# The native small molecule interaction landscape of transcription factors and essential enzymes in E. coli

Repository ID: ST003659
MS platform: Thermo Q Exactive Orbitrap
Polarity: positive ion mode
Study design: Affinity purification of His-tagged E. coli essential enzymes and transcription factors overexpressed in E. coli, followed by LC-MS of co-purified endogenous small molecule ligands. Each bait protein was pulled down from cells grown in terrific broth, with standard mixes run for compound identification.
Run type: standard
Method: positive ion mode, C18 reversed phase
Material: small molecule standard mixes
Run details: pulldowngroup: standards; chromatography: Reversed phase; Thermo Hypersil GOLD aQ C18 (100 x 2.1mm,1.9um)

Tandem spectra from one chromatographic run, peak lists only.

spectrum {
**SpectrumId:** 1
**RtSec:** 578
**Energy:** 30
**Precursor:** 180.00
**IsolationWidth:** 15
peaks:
80.9455   87 | 95.0859   104 | 116.9663   349 | 123.0804   137 |
130.9817   309 | 132.9586   118 | 144.9973   151 | 149.0232   93 |
156.9975   93 | 159.0130   999 | 160.0133   140 | 161.0091   133 |
163.9769   91 | 172.9931   87
}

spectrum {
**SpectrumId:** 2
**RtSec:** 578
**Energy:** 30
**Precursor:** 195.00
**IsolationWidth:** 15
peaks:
57.0706   242 | 69.0706   323 | 74.0970   371 | 80.9484   199 |
81.0704   196 | 83.0860   178 | 89.0601   206 | 95.0859   230 |
109.1013   179 | 139.1114   270 | 156.9983   480 | 172.9931   203 |
187.0086   999 | 195.1741   182
}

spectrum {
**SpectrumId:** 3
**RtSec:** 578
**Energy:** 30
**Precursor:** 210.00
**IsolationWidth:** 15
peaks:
57.0706   81 | 80.9484   167 | 141.0005   110 | 149.0231   112 |
156.9981   96 | 160.9166   259 | 171.0137   411 | 174.9323   101 |
175.9037   85 | 186.9687   325 | 187.0085   179 | 188.9479   128 |
201.0243   632 | 202.9635   999
}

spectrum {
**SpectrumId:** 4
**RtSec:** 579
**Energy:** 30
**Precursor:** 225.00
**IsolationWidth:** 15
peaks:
57.0707   165 | 69.0705   145 | 81.0704   189 | 90.9771   846 |
93.0703   200 | 95.0495   205 | 95.0859   220 | 171.0136   227 |
185.0294   658 | 187.0088   228 | 201.0242   373 | 215.0400   999 |
217.0192   176 | 224.1281   276
}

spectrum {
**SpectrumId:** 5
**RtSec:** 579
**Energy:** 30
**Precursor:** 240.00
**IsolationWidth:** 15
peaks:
57.0707   272 | 69.0706   119 | 81.0704   134 | 91.0582   177 |
93.0371   117 | 95.0859   145 | 171.0139   125 | 201.0242   268 |
223.0634   275 | 231.0348   250 | 235.0112   108 | 237.0790   999 |
237.1463   114 | 238.0802   218
}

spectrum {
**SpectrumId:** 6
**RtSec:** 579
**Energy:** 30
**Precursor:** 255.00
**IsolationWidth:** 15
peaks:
57.0706   759 | 69.0706   407 | 80.9484   457 | 81.0704   462 |
83.0861   262 | 95.0859   539 | 98.9845   349 | 109.1014   378 |
185.0295   387 | 215.0401   560 | 245.0502   713 | 249.1846   999 |
250.1883   252 | 251.1274   370
}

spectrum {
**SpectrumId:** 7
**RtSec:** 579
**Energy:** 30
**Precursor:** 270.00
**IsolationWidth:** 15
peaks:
51.9408   355 | 57.0707   999 | 69.0705   386 | 70.0658   426 |
71.0862   641 | 81.0704   551 | 83.0860   428 | 88.0762   611 |
95.0859   759 | 106.0865   392 | 109.1013   410 | 182.0964   706 |
218.8679   553 | 220.8839   407
}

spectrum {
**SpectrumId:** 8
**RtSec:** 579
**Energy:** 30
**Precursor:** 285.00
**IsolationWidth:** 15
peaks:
57.0707   426 | 69.0706   307 | 71.0861   192 | 81.0704   321 |
83.0861   251 | 95.0859   339 | 102.9484   223 | 109.1015   197 |
218.8685   303 | 220.8842   362 | 281.2947   312 | 282.2781   999 |
283.2616   215 | 284.2945   523
}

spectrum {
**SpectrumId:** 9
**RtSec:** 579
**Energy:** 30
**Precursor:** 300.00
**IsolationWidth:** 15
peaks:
57.0707   938 | 67.0549   398 | 69.0706   542 | 81.0705   637 |
83.0860   604 | 90.9771   729 | 93.0371   667 | 93.0703   402 |
95.0859   722 | 97.1015   407 | 109.1012   670 | 218.8683   999 |
220.8846   513 | 299.0619   416
}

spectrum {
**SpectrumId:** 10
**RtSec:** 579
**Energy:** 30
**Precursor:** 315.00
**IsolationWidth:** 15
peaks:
57.0706   634 | 69.0705   256 | 71.0862   377 | 75.0266   255 |
77.0423   691 | 81.0704   265 | 83.0860   252 | 91.0579   806 |
93.0370   999 | 95.0858   299 | 209.1169   343 | 237.1114   314 |
310.3095   473 | 313.2730   972
}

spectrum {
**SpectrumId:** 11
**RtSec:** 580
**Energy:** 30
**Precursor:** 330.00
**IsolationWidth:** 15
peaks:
75.0267   398 | 93.0371   999 | 94.0359   51 | 109.1016   42 |
209.1191   44 | 239.1541   535 | 240.1581   85 | 253.1688   50 |
272.1431   49 | 315.1853   102 | 316.1929   226 | 317.1969   78 |
325.2917   422 | 326.2942   130
}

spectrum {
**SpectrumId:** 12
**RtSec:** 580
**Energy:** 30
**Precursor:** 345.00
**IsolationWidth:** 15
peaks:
57.0706   171 | 59.0320   147 | 61.0111   199 | 71.0862   155 |
73.0474   158 | 75.0267   349 | 77.0423   538 | 91.0578   704 |
93.0370   863 | 97.1015   133 | 105.0733   238 | 329.3230   999 |
330.3255   238 | 341.3056   230
}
